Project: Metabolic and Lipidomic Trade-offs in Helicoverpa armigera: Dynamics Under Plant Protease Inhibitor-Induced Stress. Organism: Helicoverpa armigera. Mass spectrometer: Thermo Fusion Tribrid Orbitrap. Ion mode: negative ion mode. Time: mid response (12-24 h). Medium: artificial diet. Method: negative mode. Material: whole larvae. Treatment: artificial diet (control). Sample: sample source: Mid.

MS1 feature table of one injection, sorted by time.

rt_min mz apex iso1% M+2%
7.92 1045.5885 1.0e4 72 -
7.95 967.5721 9.5e4 60 39
7.95 579.3611 6.7e4 28 32
7.95 701.4283 6.0e4 46 -
7.95 703.3677 5.0e4 41 -
7.95 752.4882 3.5e4 51 -
7.95 994.5908 2.4e4 62 -
7.95 569.4792 2.1e4 - -
7.95 877.4886 1.2e4 49 -
7.95 494.3215 1.2e4 - -
7.95 714.2900 9.6e3 - -
7.98 826.4678 5.2e4 49 16
7.98 910.5440 2.6e4 44 -
7.98 671.2970 2.0e4 - -
7.98 959.2204 1.6e4 40 -
7.98 459.3274 1.5e4 - -
7.98 543.3839 1.2e4 - -
7.98 1059.5082 1.2e4 83 -
8.01 1037.2358 2.4e4 47 -
8.01 606.3802 2.2e4 28 -
8.01 539.4323 2.0e4 41 -
8.01 1105.2236 2.0e4 - -
8.01 978.5317 1.8e4 61 -
8.01 413.3276 1.3e4 - -
8.01 1027.2072 1.3e4 - -
8.01 915.5643 1.2e4 59 -
8.04 595.4959 5.7e4 35 -
8.04 631.4701 3.2e4 41 -
8.04 615.4056 2.2e4 37 -
8.04 605.3768 1.5e4 - -
8.04 728.4878 1.4e4 - -
8.04 1046.5187 9.7e3 - -
8.07 585.4748 3.0e4 41 -
8.07 494.3600 1.9e4 - -
8.07 976.4808 1.1e4 - -
8.07 1071.4345 9.9e3 - -
8.10 771.5160 6.0e4 - -
8.10 839.5030 3.7e4 55 -
8.10 907.4904 2.6e4 53 -
8.10 563.3405 2.0e4 - -
